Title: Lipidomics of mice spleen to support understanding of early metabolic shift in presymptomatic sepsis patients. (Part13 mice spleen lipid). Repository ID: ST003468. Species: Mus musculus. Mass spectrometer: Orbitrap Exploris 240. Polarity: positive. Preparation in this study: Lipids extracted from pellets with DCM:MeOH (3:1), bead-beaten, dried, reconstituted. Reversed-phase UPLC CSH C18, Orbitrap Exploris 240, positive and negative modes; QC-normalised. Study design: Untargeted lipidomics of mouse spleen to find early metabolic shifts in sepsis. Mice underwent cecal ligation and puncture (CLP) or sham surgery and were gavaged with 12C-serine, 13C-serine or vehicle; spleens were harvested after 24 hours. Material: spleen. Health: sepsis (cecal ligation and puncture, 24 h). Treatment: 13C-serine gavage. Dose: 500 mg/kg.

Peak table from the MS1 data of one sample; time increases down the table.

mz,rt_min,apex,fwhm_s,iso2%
682.563,7.55,3.8e5,7,-
913.291,7.55,3.5e5,7,-
512.416,7.55,2.8e5,10,-
350.254,7.55,2.5e5,7,-
603.534,7.55,2.2e5,6,-
202.149,7.55,2.2e5,9,-
893.541,7.56,2.6e5,10,-
874.489,7.56,2.4e5,7,-
759.501,7.57,8.9e5,10,-
850.493,7.57,4.3e5,7,-
763.585,7.57,3.7e5,9,-
867.641,7.57,2.9e5,5,-
203.086,7.58,9.7e5,8,-
914.529,7.58,4.8e5,10,-
629.195,7.58,2.4e5,24,-
468.389,7.58,2.3e5,35,-
720.552,7.59,9.9e5,8,-
843.524,7.59,8.2e5,9,-
769.557,7.59,5.7e5,7,-
398.762,7.59,5.7e5,10,-
838.513,7.59,3.4e5,9,-
1207.837,7.59,3.1e5,6,-
865.529,7.60,5.6e5,8,-
1182.830,7.60,5.2e5,5,-
816.622,7.60,4.6e5,10,-
802.550,7.60,2.8e5,4,-
423.770,7.60,2.6e5,9,-
781.055,7.61,8.1e5,6,-
817.622,7.61,6.4e5,10,-
526.431,7.61,4.2e5,5,-
1148.842,7.61,3.9e5,3,-
227.452,7.61,2.4e5,10,-
917.544,7.62,5.1e5,8,-
832.497,7.62,2.8e5,7,-
842.522,7.64,1.3e6,9,-
777.541,7.64,7.1e5,5,-
910.510,7.64,4.6e5,12,-
831.656,7.64,4.2e5,8,-
942.526,7.64,4.0e5,9,-
844.526,7.64,3.4e5,9,-
686.182,7.64,2.9e5,9,-
856.583,7.64,2.5e5,4,-
858.602,7.64,2.0e5,5,-
826.544,7.64,1.7e5,7,-
848.544,7.65,7.9e5,11,-
803.249,7.65,5.2e5,8,-
802.245,7.65,4.9e5,5,-
758.222,7.65,4.2e5,7,-
1182.332,7.65,4.2e5,7,-
915.541,7.65,3.8e5,12,-
759.223,7.65,3.7e5,6,-
799.529,7.65,3.5e5,9,-
790.247,7.65,3.2e5,6,-
878.519,7.65,3.2e5,7,-
725.165,7.65,3.0e5,5,-
553.501,7.65,1.9e5,12,-
797.162,7.66,1.7e6,7,72
832.295,7.66,3.8e5,7,-
833.293,7.66,3.7e5,7,-
711.204,7.66,3.3e5,6,-
574.480,7.66,2.8e5,12,-
812.040,7.66,2.5e5,8,-
862.289,7.66,2.4e5,7,-
579.105,7.66,1.8e5,5,-
781.187,7.67,1.9e6,7,60
746.257,7.67,3.2e5,12,-
791.248,7.67,2.8e5,5,-
911.512,7.67,2.4e5,4,-
440.358,7.67,1.9e5,20,-
238.099,7.67,1.9e5,8,-
552.499,7.68,6.0e5,13,-
801.158,7.68,2.8e5,13,-
258.098,7.68,1.9e5,20,-
750.544,7.68,1.8e5,5,-
768.553,7.69,1.8e5,5,-
690.508,7.70,6.0e5,9,-
214.918,7.71,2.1e5,20,-
625.588,7.73,2.6e5,11,-
724.529,7.74,2.5e5,7,-
884.617,7.76,2.0e5,11,-
710.512,7.77,1.8e5,8,-
222.112,7.80,2.3e5,39,-
372.102,7.80,2.3e5,18,-
717.590,7.81,5.7e5,9,22
810.525,7.81,2.9e5,9,-
721.163,7.81,2.4e5,6,64
686.220,7.82,7.6e5,11,-
430.380,7.82,6.5e5,8,-
687.219,7.82,5.6e5,10,-
742.283,7.82,3.9e5,7,-
593.158,7.82,3.3e5,9,-
429.373,7.82,3.2e5,8,-
689.216,7.82,2.1e5,8,-
728.266,7.83,1.8e6,7,52
816.550,7.83,6.1e5,9,-
784.508,7.83,3.9e5,9,-
940.228,7.83,3.0e5,7,-
968.258,7.83,2.2e5,6,-
714.250,7.83,2.0e5,8,-
857.186,7.83,1.7e5,9,76
